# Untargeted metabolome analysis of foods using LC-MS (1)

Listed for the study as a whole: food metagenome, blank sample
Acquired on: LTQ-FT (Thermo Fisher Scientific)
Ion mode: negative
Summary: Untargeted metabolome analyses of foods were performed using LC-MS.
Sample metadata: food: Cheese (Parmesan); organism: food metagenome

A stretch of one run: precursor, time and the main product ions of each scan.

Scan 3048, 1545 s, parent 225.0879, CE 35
(181.0314 100) / (207.0932 2)

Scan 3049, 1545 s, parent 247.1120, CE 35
(147.9903 5) / (155.0437 14) / (199.0713 100) / (203.0575 3)

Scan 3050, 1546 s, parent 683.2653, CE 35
(353.2274 40) / (518.1439 100)

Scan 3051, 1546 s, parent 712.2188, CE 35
(384.1777 33) / (502.8744 31) / (546.5483 30) / (547.1509 100)

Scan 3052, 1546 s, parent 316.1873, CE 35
(115.9606 84) / (126.0355 5) / (145.0940 3) / (155.1607 2) / (181.1284 17) / (199.0169 100) / (200.2390 13) / (223.1091 4) / (244.1232 15) / (272.1513 41) / (272.9802 2) / (286.1941 3) / (298.1924 12)

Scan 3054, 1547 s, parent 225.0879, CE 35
(181.0639 100) / (207.0549 2)

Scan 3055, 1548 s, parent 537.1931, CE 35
(376.2245 3) / (418.2458 4) / (436.1603 100)

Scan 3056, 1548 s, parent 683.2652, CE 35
(353.1852 45) / (518.1252 100)

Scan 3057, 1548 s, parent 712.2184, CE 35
(384.2457 29) / (502.9078 30) / (546.2950 10) / (546.9881 100)

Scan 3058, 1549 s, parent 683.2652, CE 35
(353.2262 33) / (354.2664 6) / (518.1376 100) / (519.1314 27)

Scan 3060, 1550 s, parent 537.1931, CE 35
(376.2430 3) / (418.2102 5) / (436.2039 100)

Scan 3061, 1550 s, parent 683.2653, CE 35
(353.1886 40) / (518.1154 100)

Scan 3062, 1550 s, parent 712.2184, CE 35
(384.1543 24) / (502.8735 29) / (546.9499 100)

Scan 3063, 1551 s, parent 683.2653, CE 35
(353.2155 32) / (354.2113 5) / (518.1393 100) / (519.1429 17)

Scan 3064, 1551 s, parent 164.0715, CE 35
(71.9125 3) / (146.9236 100)

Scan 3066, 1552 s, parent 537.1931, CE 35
(376.3076 3) / (418.2606 4) / (436.2188 100)

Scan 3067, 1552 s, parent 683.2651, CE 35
(353.1956 30) / (354.1981 9) / (518.1568 100) / (519.1451 34)

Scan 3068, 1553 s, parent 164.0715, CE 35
(71.9628 2) / (146.9563 100)

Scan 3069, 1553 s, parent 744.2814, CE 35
(414.1940 16) / (579.1960 100)

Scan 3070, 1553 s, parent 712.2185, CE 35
(384.1329 14) / (385.1857 4) / (502.8777 26) / (503.9302 8) / (546.9797 100) / (548.0602 30)

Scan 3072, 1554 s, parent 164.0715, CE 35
(71.9624 3) / (146.9446 100)

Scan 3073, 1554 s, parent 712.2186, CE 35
(384.1349 18) / (385.1483 9) / (502.9005 21) / (503.8868 6) / (546.9663 100) / (548.0406 33)

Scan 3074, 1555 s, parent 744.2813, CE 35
(414.2719 15) / (579.1777 100)

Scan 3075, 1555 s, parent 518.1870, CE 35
(353.1624 100)

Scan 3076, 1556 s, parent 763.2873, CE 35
(376.3071 2) / (418.2072 3) / (436.1787 23) / (537.2634 100) / (598.1124 2)

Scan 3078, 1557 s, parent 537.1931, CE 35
(373.1568 4) / (418.1270 3) / (436.2003 100) / (437.2861 21)

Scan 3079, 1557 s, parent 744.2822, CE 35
(414.2251 17) / (579.1681 100)

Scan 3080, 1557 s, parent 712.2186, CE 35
(384.1080 15) / (385.1722 6) / (502.9694 21) / (503.9423 6) / (546.9572 100) / (548.0248 33)

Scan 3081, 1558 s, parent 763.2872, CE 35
(436.2527 21) / (537.1772 100)

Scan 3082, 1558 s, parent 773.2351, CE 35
(442.9805 14) / (444.2869 11) / (608.0530 100) / (755.5018 2)

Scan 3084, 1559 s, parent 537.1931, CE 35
(373.2834 4) / (376.2114 2) / (418.1781 2) / (436.2164 100) / (437.2798 22)

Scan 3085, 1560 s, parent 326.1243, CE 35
(117.9304 3) / (164.0399 12) / (206.0785 2) / (208.0916 3) / (225.1362 8) / (236.0714 38) / (248.2003 2) / (266.1099 4) / (278.0669 48) / (282.0869 100) / (308.0860 4)

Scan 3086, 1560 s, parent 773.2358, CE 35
(399.0716 3) / (443.1651 17) / (444.2898 11) / (511.1135 4) / (557.5804 3) / (608.0799 100) / (627.5493 2) / (728.3405 5) / (730.9975 3) / (737.3681 4)

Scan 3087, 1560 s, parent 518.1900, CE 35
(353.1546 100)

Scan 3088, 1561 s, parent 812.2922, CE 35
(376.3211 3) / (394.2159 4) / (436.1577 43) / (495.2396 8) / (537.1882 100) / (662.4052 7) / (722.2209 53)

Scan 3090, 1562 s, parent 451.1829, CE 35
(181.0590 5) / (225.1270 100) / (285.9412 4) / (433.3279 2)

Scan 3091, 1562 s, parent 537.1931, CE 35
(312.2679 2) / (373.1927 5) / (376.2086 2) / (418.1883 3) / (436.2308 100) / (437.1725 32)

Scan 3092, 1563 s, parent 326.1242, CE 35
(117.9876 4) / (164.0691 16) / (206.0423 2) / (225.1254 7) / (236.1070 42) / (248.0627 3) / (266.1594 6) / (278.0570 64) / (282.2146 100) / (308.1016 5)

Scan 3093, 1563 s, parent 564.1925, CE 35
(353.3266 8) / (399.2136 19) / (518.1500 100)

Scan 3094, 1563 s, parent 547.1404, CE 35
(381.1923 8) / (382.2968 3) / (384.1481 100) / (457.2848 2) / (502.8401 79)

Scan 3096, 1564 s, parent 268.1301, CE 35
(110.0505 16) / (130.0443 3) / (131.1207 13) / (154.0959 46) / (164.0920 4) / (170.0555 14) / (179.0986 14) / (182.0974 3) / (188.1712 81) / (205.9786 4) / (207.1548 49) / (222.2402 2) / (224.1505 60) / (250.1464 100)

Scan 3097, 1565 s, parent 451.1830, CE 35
(181.0780 6) / (225.0482 100) / (286.0627 2) / (433.0995 7)

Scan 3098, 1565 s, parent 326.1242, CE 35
(101.0040 3) / (164.0612 23) / (206.1005 4) / (208.0577 3) / (225.0797 4) / (236.0216 60) / (248.0891 7) / (254.0197 3) / (266.1772 17) / (268.1801 3) / (278.1342 78) / (282.1886 100) / (308.2196 8)

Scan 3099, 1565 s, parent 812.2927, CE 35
(376.1646 2) / (394.2520 6) / (436.2691 41) / (495.1247 9) / (537.0999 100) / (662.3089 4) / (722.1845 46) / (768.6263 2)

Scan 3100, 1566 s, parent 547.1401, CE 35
(381.0212 9) / (382.2412 3) / (384.1248 100) / (502.8845 64)

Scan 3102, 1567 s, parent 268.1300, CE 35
(109.9999 18) / (130.1023 5) / (130.9973 13) / (137.0242 3) / (154.0275 53) / (164.0026 5) / (170.1078 20) / (179.1325 12) / (188.1495 99) / (205.9021 6) / (207.0601 60) / (224.1498 64) / (232.2013 2) / (250.1995 100)

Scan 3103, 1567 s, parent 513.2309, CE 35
(300.1565 6) / (327.2298 8) / (366.2678 13) / (367.3075 4) / (384.2401 100) / (495.2636 6) / (496.4070 5)

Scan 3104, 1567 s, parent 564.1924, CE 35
(353.1310 12) / (399.1486 22) / (518.1200 100)

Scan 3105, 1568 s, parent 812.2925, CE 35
(376.2401 2) / (394.2237 4) / (436.2532 48) / (495.0258 10) / (537.1391 100) / (662.2437 6) / (722.1977 61)

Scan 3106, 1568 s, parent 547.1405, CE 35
(289.2159 2) / (381.2270 9) / (382.2212 5) / (384.1274 100) / (502.3043 7) / (503.0168 67)

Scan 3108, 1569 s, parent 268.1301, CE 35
(109.9941 20) / (130.1123 4) / (131.0647 11) / (153.9786 45) / (164.0271 4) / (170.0311 17) / (179.1660 15) / (188.0870 77) / (206.1804 7) / (207.1018 56) / (222.1405 3) / (224.1910 57) / (232.0854 3) / (250.1041 100)

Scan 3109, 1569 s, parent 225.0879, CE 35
(181.0496 100) / (207.0145 2)

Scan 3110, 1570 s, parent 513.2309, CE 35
(300.1465 5) / (327.2804 9) / (366.2131 14) / (367.2284 4) / (384.2356 100) / (495.1770 5) / (496.2543 8)

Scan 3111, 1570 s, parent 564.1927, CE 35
(353.2703 10) / (399.2049 21) / (518.1899 100)

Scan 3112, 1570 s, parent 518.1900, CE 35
(353.1480 100)

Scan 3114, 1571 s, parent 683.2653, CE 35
(353.1812 41) / (518.1156 100)

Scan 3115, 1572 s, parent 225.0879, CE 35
(181.0279 100) / (207.0535 2)

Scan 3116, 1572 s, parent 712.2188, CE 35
(384.0930 24) / (502.2505 3) / (503.0264 23) / (546.9467 100)

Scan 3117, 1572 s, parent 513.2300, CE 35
(300.2331 5) / (327.2899 7) / (366.3233 12) / (367.3644 5) / (384.2694 100) / (495.2014 5) / (496.2912 5)

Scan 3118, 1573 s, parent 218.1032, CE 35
(87.9647 100) / (127.9745 3) / (146.1005 13) / (187.0770 19) / (188.1340 13) / (200.0821 4)

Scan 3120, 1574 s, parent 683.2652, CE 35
(353.2687 43) / (518.1414 100)

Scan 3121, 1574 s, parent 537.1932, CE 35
(376.2093 3) / (418.1790 4) / (436.1882 100)

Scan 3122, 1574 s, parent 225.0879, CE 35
(181.0508 100) / (207.0426 2)

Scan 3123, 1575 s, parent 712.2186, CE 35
(384.1187 26) / (502.8782 31) / (546.9238 100)

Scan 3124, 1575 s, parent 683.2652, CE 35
(353.1842 35) / (354.2386 11) / (518.1420 100) / (519.1371 39)

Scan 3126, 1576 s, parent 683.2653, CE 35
(353.1967 39) / (518.1469 100)

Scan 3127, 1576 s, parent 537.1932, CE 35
(376.2857 3) / (418.2510 5) / (436.1947 100)

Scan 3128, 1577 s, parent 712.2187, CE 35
(384.1202 20) / (502.3091 5) / (503.0413 23) / (544.9761 2) / (546.9268 100)

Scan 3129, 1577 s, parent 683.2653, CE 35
(353.2178 35) / (354.1941 8) / (518.1419 100) / (519.2524 35)

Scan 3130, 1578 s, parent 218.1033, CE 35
(87.9694 100) / (146.0052 13) / (187.0325 27) / (188.1788 13) / (199.8636 5)

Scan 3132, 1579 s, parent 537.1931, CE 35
(376.3199 3) / (418.1663 4) / (436.1672 100) / (519.0397 2)

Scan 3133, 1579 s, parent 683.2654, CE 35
(353.1860 32) / (354.2233 6) / (518.1496 100) / (519.2062 25)

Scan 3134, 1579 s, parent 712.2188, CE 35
(384.2575 18) / (385.1330 9) / (502.8875 29) / (503.9406 7) / (546.9764 100) / (548.0306 40)

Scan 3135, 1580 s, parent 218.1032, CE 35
(87.9073 100) / (127.9987 3) / (146.0698 10) / (187.0322 23) / (188.1825 11) / (200.0427 4)

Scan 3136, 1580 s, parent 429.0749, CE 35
(263.9870 11) / (383.1199 100) / (384.4736 5) / (385.2404 20) / (400.8232 9)

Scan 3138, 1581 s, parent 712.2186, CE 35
(384.1698 16) / (385.2309 5) / (502.9326 26) / (504.0543 12) / (546.9938 100) / (548.0682 32)

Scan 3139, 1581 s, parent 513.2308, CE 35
(300.0825 6) / (327.2579 11) / (328.2975 4) / (366.2386 15) / (367.2451 9) / (384.2308 100) / (385.2818 46) / (470.2575 19) / (495.2374 5) / (496.3096 9) / (497.3920 3)

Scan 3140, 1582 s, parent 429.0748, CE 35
(264.0004 10) / (383.1427 100) / (385.2486 20) / (400.9500 6)

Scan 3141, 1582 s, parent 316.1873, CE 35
(116.0484 75) / (125.8834 6) / (155.0468 3) / (181.1187 20) / (199.0448 100) / (200.1400 14) / (209.1324 2) / (223.1770 2) / (226.1727 3) / (244.1448 14) / (272.1801 38) / (298.1853 10) / (299.1987 2)

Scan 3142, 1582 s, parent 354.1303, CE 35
(128.0206 61) / (146.0451 9) / (225.1656 17) / (238.1406 15) / (239.1424 9) / (261.0704 7) / (262.0667 100) / (263.1106 27) / (310.3147 2) / (336.1475 10)

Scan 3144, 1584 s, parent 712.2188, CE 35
(384.0657 20) / (385.0894 6) / (502.8745 23) / (504.0158 11) / (546.9473 100) / (548.0010 36)

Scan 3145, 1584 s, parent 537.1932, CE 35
(373.1589 8) / (418.2470 4) / (436.1980 100) / (437.1582 40) / (519.0569 2)

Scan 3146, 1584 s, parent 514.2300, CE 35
(300.2338 6) / (327.2406 9) / (328.3430 3) / (349.2207 2) / (366.1898 14) / (367.3333 9) / (368.3254 2) / (384.2401 100) / (385.2571 57) / (470.3718 29) / (495.2939 5) / (496.3253 8) / (497.3836 5)

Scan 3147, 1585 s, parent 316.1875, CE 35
(115.9563 86) / (125.9914 5) / (181.1303 19) / (199.0388 100) / (200.2274 12) / (223.0656 3) / (225.8332 3) / (228.1920 2) / (244.2145 15) / (254.2983 2) / (270.1778 4) / (272.2825 42) / (298.1690 9) / (299.0468 4)

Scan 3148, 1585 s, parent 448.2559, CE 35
(145.0837 32) / (158.0767 5) / (184.1718 4) / (186.0701 100) / (202.2047 32) / (245.1704 8) / (258.2447 7) / (263.0898 8) / (288.2632 68) / (302.1505 6) / (332.1278 10) / (349.2844 8) / (404.2871 18) / (430.3210 20)

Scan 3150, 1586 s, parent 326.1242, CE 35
(100.9860 4) / (146.0339 6) / (160.9154 3) / (164.0166 26) / (206.0737 3) / (208.0468 11) / (218.0999 4) / (236.0388 51) / (248.1435 9) / (254.1706 3) / (266.2074 14) / (278.1327 100) / (282.0947 14) / (308.3010 7)

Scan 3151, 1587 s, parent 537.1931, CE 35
(373.2621 5) / (418.1625 3) / (436.1851 100) / (437.2129 22)

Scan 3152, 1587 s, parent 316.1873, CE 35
(115.9397 90) / (126.0676 4) / (145.0602 4) / (155.1786 4) / (181.0788 20) / (199.1367 100) / (200.2279 16) / (226.1617 2) / (244.2243 11) / (254.2471 5) / (272.2042 37) / (298.1696 10) / (299.0822 3)

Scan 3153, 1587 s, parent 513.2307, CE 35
(300.2714 7) / (327.2404 7) / (328.3168 4) / (366.2356 13) / (367.2018 12) / (368.1425 3) / (384.2582 100) / (385.2297 71) / (470.2515 43) / (495.1828 4) / (496.3276 9) / (497.3672 4)

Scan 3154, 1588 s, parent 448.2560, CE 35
(171.0469 29) / (186.0824 100) / (187.1638 30) / (202.2265 26) / (245.2540 25) / (257.2384 13) / (263.0757 18) / (283.3519 38) / (285.1455 11) / (288.3488 84) / (332.1767 12) / (358.0467 12) / (404.2884 20) / (430.7290 10)

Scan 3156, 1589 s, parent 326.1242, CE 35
(101.0051 2) / (145.9603 3) / (160.9774 4) / (164.0446 22) / (208.0594 9) / (209.0488 3) / (236.0465 40) / (248.1823 4) / (266.1435 15) / (268.2005 4) / (278.1711 100) / (282.1877 16) / (308.1531 9)
